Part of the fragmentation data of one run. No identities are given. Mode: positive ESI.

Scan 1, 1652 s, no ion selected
(604.7000,83%) (608.3000,83%) (612.4000,83%) (625.1000,83%) (634.3000,83%) (639.9000,83%) (640.5000,100%) (675.2000,83%) (688.4000,83%) (701.8000,83%) (706.8000,83%) (713.0000,83%) (716.0000,83%) (725.2000,83%) (729.3000,83%) (753.3000,83%) (758.9000,83%) (773.7000,83%) (777.3000,83%) (846.4000,83%)

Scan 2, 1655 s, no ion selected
(610.9000,57%) (618.1000,57%) (630.9000,90%) (655.9000,57%) (663.0000,57%) (670.2000,57%) (672.2000,57%) (675.6000,100%) (722.9000,57%) (728.1000,60%) (739.2000,57%) (742.8000,57%) (748.4000,57%) (765.2000,57%) (774.4000,57%) (785.6000,59%) (824.5000,57%) (828.0000,62%) (841.4000,57%) (845.0000,57%)

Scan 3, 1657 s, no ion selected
(603.4000,74%) (612.4000,61%) (624.7000,61%) (630.3000,61%) (633.9000,61%) (656.5000,61%) (676.1000,93%) (680.4000,61%) (682.9000,100%) (686.6000,61%) (702.9000,61%) (704.5000,61%) (710.1000,62%) (724.9000,61%) (777.2000,61%) (780.7000,61%) (786.3000,61%) (789.9000,61%) (810.4000,61%) (842.6000,61%)

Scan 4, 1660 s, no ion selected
(604.9000,67%) (618.2000,66%) (625.4000,66%) (629.0000,66%) (640.2000,66%) (650.1000,66%) (655.6000,66%) (669.9000,66%) (675.1000,72%) (676.6000,94%) (681.2000,67%) (696.0000,66%) (699.6000,66%) (704.3000,93%) (731.4000,66%) (740.6000,67%) (749.8000,66%) (768.9000,100%) (772.1000,68%) (826.1000,66%)

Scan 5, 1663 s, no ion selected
(602.0000,73%) (621.1000,73%) (631.0000,100%) (646.5000,73%) (655.8000,73%) (661.4000,73%) (676.2000,73%) (696.8000,73%) (702.3000,73%) (710.4000,80%) (711.6000,73%) (726.4000,73%) (744.9000,73%) (776.6000,90%) (780.2000,73%) (782.2000,73%) (795.1000,73%) (815.5000,73%) (821.2000,73%) (840.2000,73%)

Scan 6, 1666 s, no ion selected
(606.3000,88%) (641.6000,88%) (643.1000,100%) (673.3000,88%) (676.9000,89%) (682.5000,88%) (697.3000,88%) (735.2000,88%) (738.2000,88%) (742.2000,88%) (751.4000,88%) (758.6000,88%) (776.0000,88%) (800.0000,88%) (807.1000,88%) (818.4000,88%) (821.9000,88%) (827.5000,88%) (831.1000,88%) (847.9000,88%)

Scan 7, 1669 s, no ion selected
(601.4000,77%) (622.4000,76%) (625.5000,77%) (638.7000,76%) (646.6000,83%) (651.5000,76%) (668.8000,81%) (675.2000,100%) (676.1000,84%) (696.4000,76%) (705.6000,77%) (714.8000,76%) (719.0000,86%) (740.8000,76%) (781.7000,76%) (787.3000,76%) (796.5000,76%) (802.1000,76%) (805.7000,76%) (845.2000,76%)

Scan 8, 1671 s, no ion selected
(600.3000,59%) (602.3000,59%) (609.5000,59%) (633.4000,99%) (635.6000,59%) (653.3000,100%) (661.6000,59%) (662.5000,92%) (676.4000,59%) (691.3000,59%) (696.9000,59%) (714.6000,88%) (717.3000,59%) (747.6000,59%) (752.7000,59%) (765.0000,80%) (784.4000,59%) (795.7000,59%) (812.6000,59%) (823.2000,59%)

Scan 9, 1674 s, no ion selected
(632.6000,68%) (638.2000,69%) (676.1000,92%) (679.1000,68%) (690.9000,68%) (696.1000,68%) (698.1000,100%) (705.2000,69%) (708.7000,69%) (714.4000,69%) (720.0000,69%) (729.2000,68%) (734.8000,68%) (749.6000,68%) (781.3000,69%) (790.5000,69%) (805.3000,68%) (811.0000,69%) (816.6000,68%) (842.7000,69%)

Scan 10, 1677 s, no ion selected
(601.6000,71%) (629.4000,100%) (642.5000,71%) (645.1000,70%) (661.5000,71%) (664.9000,71%) (670.5000,70%) (674.1000,70%) (679.7000,70%) (732.1000,70%) (737.5000,70%) (739.1000,71%) (741.1000,70%) (744.7000,71%) (781.9000,71%) (802.4000,70%) (806.0000,70%) (808.0000,70%) (817.8000,70%) (837.7000,71%)

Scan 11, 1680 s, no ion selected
(624.7000,59%) (630.9000,86%) (632.4000,59%) (633.9000,60%) (636.2000,77%) (639.5000,59%) (654.3000,59%) (695.2000,93%) (700.9000,59%) (706.5000,60%) (710.1000,100%) (724.2000,85%) (747.4000,59%) (760.7000,59%) (762.2000,59%) (791.8000,59%) (812.3000,59%) (817.9000,59%) (836.8000,59%) (849.6000,59%)

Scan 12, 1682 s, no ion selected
(603.2000,64%) (606.8000,64%) (612.3000,77%) (640.0000,70%) (662.6000,64%) (671.8000,64%) (674.5000,100%) (677.0000,99%) (686.6000,64%) (697.9000,64%) (698.9000,66%) (746.0000,64%) (748.0000,64%) (759.3000,64%) (764.9000,64%) (788.9000,64%) (796.7000,64%) (809.3000,64%) (814.9000,64%) (844.6000,64%)

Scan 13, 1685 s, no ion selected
(602.8000,92%) (613.1000,58%) (622.3000,58%) (624.3000,58%) (625.4000,100%) (648.3000,58%) (684.2000,58%) (693.3000,58%) (694.8000,58%) (702.6000,58%) (709.7000,58%) (730.1000,58%) (741.3000,58%) (771.0000,58%) (782.2000,58%) (785.8000,58%) (806.3000,58%) (837.9000,58%) (845.7000,58%) (849.1000,58%)

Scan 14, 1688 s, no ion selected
(604.8000,92%) (606.3000,92%) (621.2000,92%) (636.0000,92%) (638.1000,100%) (642.2000,92%) (657.0000,92%) (659.1000,92%) (662.1000,92%) (671.3000,92%) (676.9000,92%) (679.1000,92%) (725.6000,92%) (729.1000,92%) (732.7000,92%) (782.8000,92%) (788.5000,92%) (801.7000,92%) (813.1000,92%) (829.4000,92%)

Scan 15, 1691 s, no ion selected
(620.5000,83%) (625.6000,83%) (627.6000,83%) (636.8000,83%) (642.4000,83%) (651.6000,83%) (688.3000,96%) (694.5000,83%) (700.7000,100%) (701.8000,83%) (722.1000,89%) (748.9000,83%) (759.5000,83%) (765.2000,83%) (787.2000,83%) (813.3000,83%) (828.2000,83%) (833.8000,83%) (843.0000,83%) (846.7000,83%)

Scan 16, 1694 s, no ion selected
(614.0000,64%) (618.1000,84%) (619.0000,65%) (648.7000,64%) (650.7000,64%) (654.3000,64%) (663.5000,64%) (672.7000,64%) (695.3000,100%) (698.8000,64%) (717.8000,64%) (727.0000,64%) (734.1000,64%) (748.9000,64%) (769.4000,64%) (775.0000,64%) (780.6000,64%) (806.6000,64%) (810.2000,65%) (815.8000,64%)

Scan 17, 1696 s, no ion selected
(621.6000,77%) (629.3000,77%) (631.3000,100%) (636.4000,77%) (651.2000,77%) (664.1000,77%) (675.3000,77%) (681.5000,77%) (688.6000,77%) (701.3000,77%) (707.0000,77%) (712.6000,77%) (733.0000,77%) (736.6000,77%) (757.7000,77%) (764.7000,77%) (773.9000,77%) (800.3000,82%) (829.6000,77%) (838.8000,77%)

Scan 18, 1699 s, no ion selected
(616.7000,70%) (661.2000,70%) (663.2000,70%) (666.8000,70%) (685.4000,100%) (713.9000,70%) (716.9000,70%) (735.7000,70%) (737.3000,70%) (739.3000,70%) (742.9000,70%) (748.5000,70%) (763.3000,70%) (775.1000,70%) (789.4000,70%) (795.0000,70%) (804.8000,70%) (806.2000,70%) (809.8000,70%) (821.0000,70%)

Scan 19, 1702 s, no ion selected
(611.9000,100%) (635.9000,100%) (637.9000,100%) (661.9000,100%) (689.9000,100%) (693.5000,100%) (695.6000,100%) (697.6000,100%) (713.9000,100%) (718.0000,100%) (749.2000,100%) (758.9000,100%) (766.1000,100%) (778.9000,100%) (782.9000,100%) (795.7000,100%) (806.9000,100%) (818.7000,100%) (842.2000,100%) (847.8000,100%)

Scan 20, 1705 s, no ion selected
(608.9000,70%) (611.0000,70%) (629.3000,70%) (644.7000,70%) (649.7000,70%) (661.1000,70%) (668.2000,70%) (673.8000,70%) (685.0000,70%) (730.0000,70%) (740.7000,70%) (757.8000,100%) (772.4000,70%) (797.0000,70%) (805.7000,70%) (806.2000,70%) (811.3000,70%) (813.3000,70%) (826.1000,70%) (838.0000,70%)

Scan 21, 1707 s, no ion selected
(600.2000,85%) (613.8000,67%) (630.1000,67%) (639.3000,67%) (642.1000,78%) (650.5000,67%) (665.3000,67%) (680.7000,67%) (732.2000,67%) (753.3000,67%) (767.5000,67%) (782.3000,67%) (782.9000,67%) (784.3000,67%) (799.1000,67%) (819.9000,100%) (823.1000,67%) (836.4000,67%) (840.0000,67%) (843.6000,67%)

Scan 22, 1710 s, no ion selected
(603.1000,100%) (606.6000,57%) (610.2000,57%) (630.6000,57%) (651.1000,57%) (655.2000,57%) (662.3000,57%) (677.1000,57%) (681.2000,57%) (696.0000,57%) (697.6000,57%) (700.2000,96%) (715.0000,57%) (718.3000,58%) (738.5000,57%) (745.7000,57%) (762.5000,57%) (798.4000,57%) (809.0000,57%) (814.6000,57%)

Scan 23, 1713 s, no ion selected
(611.5000,82%) (622.2000,82%) (627.5000,100%) (631.4000,82%) (655.5000,82%) (661.1000,82%) (696.4000,82%) (714.3000,95%) (716.8000,82%) (728.1000,82%) (776.2000,82%) (793.1000,82%) (802.4000,82%) (823.4000,82%) (825.1000,82%) (832.0000,82%) (837.7000,82%) (838.3000,82%) (843.3000,82%) (846.9000,83%)

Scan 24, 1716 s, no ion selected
(600.5000,75%) (601.0000,75%) (615.3000,75%) (642.0000,75%) (643.4000,75%) (658.2000,75%) (660.4000,75%) (667.4000,75%) (673.0000,75%) (675.4000,100%) (693.4000,75%) (714.4000,75%) (721.7000,75%) (734.3000,75%) (743.5000,75%) (806.9000,75%) (816.0000,75%) (842.1000,75%) (845.7000,75%) (848.3000,75%)

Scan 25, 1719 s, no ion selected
(605.0000,50%) (611.2000,50%) (618.4000,50%) (625.7000,74%) (641.5000,78%) (656.5000,75%) (660.8000,50%) (675.4000,100%) (696.1000,50%) (699.7000,50%) (701.7000,50%) (708.9000,50%) (756.0000,50%) (763.1000,50%) (787.0000,50%) (807.5000,50%) (811.1000,50%) (813.7000,50%) (846.4000,50%) (848.4000,50%)

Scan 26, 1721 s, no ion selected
(603.7000,64%) (624.2000,64%) (629.8000,64%) (655.9000,64%) (665.1000,64%) (667.5000,100%) (679.9000,64%) (685.5000,64%) (691.2000,64%) (700.4000,64%) (706.0000,64%) (735.7000,64%) (741.3000,64%) (744.9000,64%) (750.5000,64%) (776.6000,64%) (800.8000,64%) (810.0000,64%) (815.6000,64%) (826.9000,64%)

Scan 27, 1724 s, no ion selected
(612.1000,100%) (626.9000,79%) (630.4000,79%) (636.0000,79%) (662.1000,79%) (684.7000,79%) (688.2000,79%) (695.4000,79%) (706.6000,79%) (708.6000,79%) (712.2000,79%) (723.5000,79%) (738.2000,79%) (750.1000,79%) (763.7000,90%) (779.1000,79%) (788.4000,79%) (799.6000,79%) (814.4000,79%) (831.3000,79%)

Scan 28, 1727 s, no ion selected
(631.1000,71%) (640.8000,81%) (653.9000,100%) (659.2000,72%) (668.4000,71%) (683.2000,71%) (719.0000,71%) (742.6000,71%) (750.1000,71%) (753.8000,71%) (759.4000,71%) (765.0000,71%) (768.6000,71%) (770.6000,71%) (802.4000,71%) (805.9000,71%) (811.5000,72%) (831.9000,71%) (835.5000,71%) (844.8000,71%)

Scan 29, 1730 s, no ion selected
(601.7000,79%) (611.9000,74%) (621.0000,94%) (628.2000,74%) (631.8000,74%) (644.3000,93%) (652.3000,74%) (654.3000,74%) (682.6000,74%) (689.8000,74%) (693.3000,74%) (696.9000,74%) (698.9000,74%) (702.5000,74%) (704.5000,74%) (759.4000,100%) (773.1000,74%) (793.6000,74%) (838.1000,74%) (849.3000,74%)

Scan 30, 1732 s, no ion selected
(602.8000,66%) (628.9000,66%) (636.1000,92%) (641.8000,100%) (644.4000,66%) (658.7000,66%) (660.7000,66%) (667.9000,67%) (671.5000,67%) (682.8000,67%) (710.5000,66%) (716.1000,66%) (723.8000,66%) (733.0000,67%) (777.5000,66%) (792.9000,66%) (803.6000,67%) (812.8000,67%) (827.6000,66%) (844.5000,66%)

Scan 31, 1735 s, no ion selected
(607.8000,100%) (612.9000,100%) (624.1000,100%) (639.0000,100%) (657.5000,100%) (659.5000,100%) (663.1000,100%) (672.3000,99%) (698.4000,100%) (702.0000,99%) (741.0000,100%) (760.0000,100%) (770.8000,100%) (782.0000,100%) (795.5000,100%) (808.2000,99%) (816.0000,100%) (835.9000,100%) (839.5000,99%) (845.1000,100%)

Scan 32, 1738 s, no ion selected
(602.4000,71%) (608.1000,71%) (625.0000,100%) (637.8000,71%) (639.6000,75%) (643.4000,84%) (646.7000,72%) (649.0000,71%) (661.8000,78%) (697.2000,71%) (706.5000,71%) (727.6000,71%) (729.2000,71%) (745.5000,71%) (751.1000,71%) (766.0000,71%) (790.7000,71%) (792.1000,71%) (807.0000,71%) (849.5000,71%)

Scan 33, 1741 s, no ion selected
(601.3000,80%) (613.1000,81%) (616.7000,81%) (633.0000,81%) (635.1000,81%) (636.6000,80%) (647.9000,81%) (664.3000,100%) (675.6000,81%) (700.2000,81%) (707.3000,81%) (710.9000,81%) (716.6000,81%) (723.8000,80%) (761.7000,80%) (768.9000,81%) (776.0000,81%) (790.9000,81%) (795.1000,80%) (835.5000,81%)

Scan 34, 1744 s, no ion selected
(602.7000,100%) (607.6000,98%) (613.2000,98%) (618.8000,99%) (663.9000,98%) (665.4000,98%) (671.0000,98%) (678.2000,98%) (734.0000,98%) (747.3000,98%) (748.8000,98%) (774.9000,98%) (784.1000,98%) (810.3000,98%) (816.0000,98%) (817.5000,98%) (819.5000,99%) (823.1000,99%) (828.7000,98%) (838.0000,98%)

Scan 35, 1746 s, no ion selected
(632.8000,85%) (641.9000,85%) (649.2000,85%) (668.6000,92%) (675.3000,85%) (684.5000,85%) (695.8000,85%) (700.0000,85%) (749.6000,85%) (755.8000,85%) (773.7000,85%) (784.9000,85%) (794.1000,85%) (794.7000,85%) (800.7000,100%) (814.6000,85%) (820.2000,85%) (829.4000,85%) (832.0000,85%) (846.3000,85%)

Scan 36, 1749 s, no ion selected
(607.2000,61%) (610.9000,61%) (614.1000,67%) (618.4000,100%) (658.0000,61%) (665.1000,61%) (672.3000,61%) (687.1000,61%) (698.5000,99%) (739.5000,61%) (741.5000,61%) (745.6000,68%) (755.8000,61%) (763.4000,61%) (768.6000,70%) (772.6000,61%) (793.7000,61%) (817.2000,61%) (822.8000,61%) (828.4000,61%)

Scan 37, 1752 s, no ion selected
(630.6000,93%) (633.9000,83%) (634.5000,82%) (635.9000,82%) (639.5000,82%) (643.1000,82%) (650.7000,82%) (660.0000,82%) (669.2000,82%) (703.1000,82%) (719.4000,83%) (724.5000,84%) (725.0000,82%) (734.2000,82%) (771.8000,100%) (773.2000,82%) (784.5000,83%) (788.1000,82%) (790.1000,82%) (832.6000,93%)

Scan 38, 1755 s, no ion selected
(601.2000,67%) (606.8000,67%) (612.4000,67%) (671.8000,67%) (673.9000,67%) (675.8000,100%) (681.1000,67%) (690.3000,67%) (692.3000,67%) (701.5000,67%) (742.5000,67%) (748.1000,67%) (760.9000,67%) (781.4000,67%) (802.5000,67%) (805.5000,67%) (807.5000,67%) (813.2000,67%) (826.0000,67%) (831.6000,67%)

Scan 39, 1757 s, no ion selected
(639.0000,60%) (665.1000,60%) (675.3000,74%) (689.8000,60%) (697.0000,60%) (700.5000,60%) (710.4000,88%) (731.6000,100%) (739.4000,60%) (748.6000,60%) (771.2000,60%) (780.4000,60%) (784.0000,60%) (787.6000,60%) (788.2000,60%) (790.2000,60%) (838.5000,60%) (842.0000,60%) (845.6000,60%) (849.1000,60%)

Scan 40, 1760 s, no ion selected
(606.3000,69%) (636.0000,69%) (641.6000,69%) (662.1000,69%) (667.7000,69%) (675.5000,96%) (682.5000,69%) (683.9000,72%) (690.3000,69%) (747.6000,69%) (751.2000,69%) (780.9000,69%) (812.7000,69%) (819.9000,69%) (820.6000,100%) (821.9000,69%) (825.5000,69%) (827.5000,69%) (833.2000,69%) (849.0000,69%)

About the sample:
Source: Homo sapiens
Preparation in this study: Folch lipid extraction of cell pellets with EquiSPLASH and ceramide internal standards; LC-MS/MS on Agilent 6490 QQQ with precursor and neutral loss scans (MS+, MS-, NL87, NL141, P184, P241-P369, P264).
Run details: strain: hMEC FL2; method: P241-P369 scan; material: mammary epithelial stem-like cells
Data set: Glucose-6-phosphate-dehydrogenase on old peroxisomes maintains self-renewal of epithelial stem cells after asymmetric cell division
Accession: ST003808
